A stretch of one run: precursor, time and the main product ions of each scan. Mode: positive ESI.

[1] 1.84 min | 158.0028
52.9504	4
55.9348	18
78.9972	15
90.9766	7
97.0074	40
106.9919	48
108.0385	6
115.9636	15
125.0024	100
128.9507	20
135.9453	7
146.9611	13
153.9562	9

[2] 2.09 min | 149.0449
80.0788	4
105.0334	100
121.0283	10

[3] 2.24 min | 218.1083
65.8892	4
82.9448	5
95.9504	4
106.0348	5
203.0854	35
218.1086	100

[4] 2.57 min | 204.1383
72.9374	7
112.9663	4
113.9636	100
131.9742	38
154.9901	9
161.0958	20
162.0996	4
175.1111	4
176.1147	3
204.1380	45

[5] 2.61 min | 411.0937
80.9483	11
109.1371	7
178.9263	7
411.0931	100

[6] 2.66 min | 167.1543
52.3833	5
67.3221	4
90.7266	5
122.3043	6
124.0868	21
150.0665	25
167.1541	100

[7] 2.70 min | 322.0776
73.0471	2
91.0573	2
267.0000	3
281.0507	12
282.0533	1
283.0302	14
284.0315	1
299.0616	100
300.0624	13

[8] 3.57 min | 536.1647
73.0471	9
75.0263	2
91.0573	22
149.0448	18
167.0553	43
168.0133	2
168.0568	3
223.0634	7
225.0428	6
239.0946	9
281.0508	12
283.0299	5
299.0616	100
300.0628	11
333.1535	2
344.9761	13
359.0291	9
360.0266	2
414.9826	2
415.0353	9
419.7384	2
503.1062	3

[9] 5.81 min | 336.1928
64.9777	70
80.9477	4
90.9766	4
107.0604	6
148.0869	3
154.9496	3
200.9517	10
213.1141	3
215.1202	3
230.1402	5
255.1364	3
284.2842	3
306.6980	4
315.9950	3
336.1926	100

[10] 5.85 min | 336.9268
64.9777	100
90.9764	2
107.0605	3
148.0868	2
200.9518	14
213.1133	2
230.1404	2
254.1394	2

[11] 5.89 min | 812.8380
64.9778	52
90.9767	13
200.9520	100
226.9509	9
336.9275	19
404.9149	9
496.0659	7

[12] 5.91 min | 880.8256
59.9323	5
64.9777	34
90.9768	8
100.0581	7
158.9642	9
200.9522	100
226.9523	9
249.2830	8
336.9262	24
634.4495	8
691.8583	8

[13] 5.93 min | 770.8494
53.0599	5
71.0173	6
90.9766	49
100.1073	6
137.0878	6
158.9639	68
208.1292	7
226.9512	100
268.0983	8
362.9260	13
556.1236	7
615.6891	8
620.2068	8

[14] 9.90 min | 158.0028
53.9393	6
55.9348	14
78.9970	12
90.9765	18
97.0077	49
102.9680	7
106.9919	57
117.9585	10
125.0023	100
128.9505	19
146.9611	13

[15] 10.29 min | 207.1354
115.9639	100
133.9746	29
149.0594	9
184.0013	9
207.1362	8

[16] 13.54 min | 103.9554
62.9294	100
69.9281	5

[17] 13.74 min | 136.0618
91.0539	3
99.9298	3
136.0617	100

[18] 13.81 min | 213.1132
129.0478	17
145.0425	17
170.1734	6
195.1298	10
213.1131	100

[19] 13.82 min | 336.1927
64.9777	88
76.0898	2
90.9766	3
107.0602	8
115.0892	2
124.0866	3
200.9515	13
213.1131	4
230.1401	4
254.1395	3
298.1700	2
322.8452	2
336.1929	100

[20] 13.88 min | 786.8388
53.9654	5
59.0028	6
64.9777	32
114.8849	6
145.1791	7
174.9528	100
200.9517	49
241.7813	6
242.9396	19
310.9281	38
378.9152	26
415.0565	8

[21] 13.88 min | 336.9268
64.9777	100
90.9768	2
200.9520	15

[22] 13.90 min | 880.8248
50.0291	5
64.9776	30
73.0140	5
90.9768	9
109.0166	6
158.9638	13
200.9219	6
200.9519	100
222.1426	6
226.9515	11
287.7131	7
307.3639	6
336.9270	23
404.9147	9
420.2140	7
461.4037	7
502.8111	7
848.1450	7

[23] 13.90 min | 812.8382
52.0797	5
60.0241	5
64.9777	40
90.9763	12
154.9191	6
158.9314	6
158.9643	14
181.9044	6
200.9516	100
226.9506	10
244.8023	6
336.9236	27
404.9145	10

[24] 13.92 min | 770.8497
82.9139	7
90.9765	50
91.8638	9
120.9638	6
138.1276	6
147.8379	7
158.9637	70
226.9514	100
362.9260	19
371.0564	7
655.2858	9

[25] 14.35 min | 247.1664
118.9357	3
124.0868	100
148.0862	4
208.8825	11
225.9069	4
226.8925	10

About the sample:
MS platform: Q Exactive
Method: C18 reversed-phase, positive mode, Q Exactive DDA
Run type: blank
Data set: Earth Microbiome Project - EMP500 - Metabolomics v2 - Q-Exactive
